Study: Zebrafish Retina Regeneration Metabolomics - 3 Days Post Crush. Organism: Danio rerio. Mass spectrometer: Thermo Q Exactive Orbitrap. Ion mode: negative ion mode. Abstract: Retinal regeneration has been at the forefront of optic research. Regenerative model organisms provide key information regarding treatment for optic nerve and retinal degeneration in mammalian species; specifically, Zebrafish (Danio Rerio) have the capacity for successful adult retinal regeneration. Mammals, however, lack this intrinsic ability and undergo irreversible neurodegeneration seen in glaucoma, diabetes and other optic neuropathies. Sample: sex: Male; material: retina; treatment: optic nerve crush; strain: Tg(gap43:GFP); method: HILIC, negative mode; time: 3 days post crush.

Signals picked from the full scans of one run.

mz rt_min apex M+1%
158.938 0.12 6.0e7 -
141.016 0.12 5.5e6 -
117.928 0.20 6.9e6 -
116.927 0.22 6.2e7 -
116.928 0.27 5.8e7 -
116.927 0.32 5.8e7 -
117.928 0.32 6.5e6 -
155.001 0.34 3.7e6 -
158.938 0.36 5.3e7 -
116.928 0.45 5.6e7 0
133.013 0.46 6.8e6 -
211.018 0.55 2.5e7 8
215.073 0.55 8.0e6 8
260.024 0.55 4.1e6 -
201.057 0.57 2.1e7 7
200.061 0.57 5.0e6 7
265.148 0.57 3.4e6 12
187.041 0.59 3.8e8 6
186.045 0.59 9.6e7 2
115.019 0.59 3.4e6 2
126.904 0.62 1.1e7 -
297.154 0.62 3.5e6 -
155.001 0.62 3.3e6 -
311.169 0.62 3.1e6 -
213.015 0.62 3.0e6 8
112.985 0.64 1.9e8 -
112.984 0.67 2.9e9 2
226.978 0.67 9.9e7 4
248.961 0.67 1.6e7 -
212.911 0.67 1.1e7 -
152.977 0.67 3.2e6 -
116.927 0.69 3.0e7 -
126.952 0.69 7.3e6 -
283.109 0.69 3.1e6 18
206.082 0.71 6.4e7 12
203.065 0.71 3.3e7 11
192.066 0.71 1.5e7 11
165.040 0.71 4.1e6 -
218.082 0.73 4.6e7 13
185.027 0.73 2.3e7 -
223.028 0.73 5.0e6 -
241.039 0.73 3.9e6 -
121.029 0.73 3.5e6 10
134.894 0.73 2.3e6 -
180.066 0.73 2.3e6 -
116.928 0.74 3.6e7 -
143.107 0.74 4.1e6 9
157.123 0.74 3.8e6 9
114.001 0.74 2.3e6 -
171.012 0.76 2.5e6 -
111.978 0.78 5.0e6 -
164.036 0.78 4.4e6 -
142.957 0.78 2.4e6 -
249.033 0.78 2.3e6 -
211.018 0.80 3.2e7 8
161.913 0.80 1.1e7 -
115.920 0.80 4.5e6 6
263.024 0.80 2.9e6 -
293.176 0.81 1.0e7 19
356.172 0.81 9.7e6 17
171.102 0.81 7.3e6 11
149.060 0.81 4.9e6 -
116.928 0.83 2.3e7 -
133.013 0.83 6.2e6 -
134.894 0.83 3.7e6 -
167.020 0.83 3.6e6 -
188.045 0.83 2.7e6 -
131.061 0.85 7.3e6 9
146.965 0.85 6.0e6 -
122.032 0.85 3.6e6 -
242.176 0.87 1.1e7 -
179.035 0.87 6.0e6 -
158.938 0.88 3.5e7 -
121.029 0.88 1.9e7 -
163.039 0.88 3.8e6 -
116.928 0.90 2.5e7 -
144.045 0.92 4.4e6 -
185.009 0.92 4.3e6 9
115.039 0.92 3.1e6 5
285.136 0.94 1.3e8 -
84.008 0.94 4.1e6 -
141.016 0.95 3.3e6 4
134.894 0.97 5.2e6 -
111.019 0.99 2.5e6 -
115.019 1.00 1.1e7 -
114.016 1.02 6.3e8 3
158.938 1.02 1.7e7 -
111.019 1.04 7.2e7 4
251.024 1.04 2.3e6 7
116.927 1.06 3.4e7 0
114.018 1.07 3.6e6 -
188.045 1.09 3.6e6 -
111.019 1.11 4.9e7 4
112.985 1.11 4.3e7 2
116.927 1.14 4.4e7 -
158.938 1.14 4.2e7 -
117.928 1.14 5.2e6 -
187.041 1.16 6.3e7 6
159.939 1.16 4.9e6 -
113.013 1.16 2.6e6 -
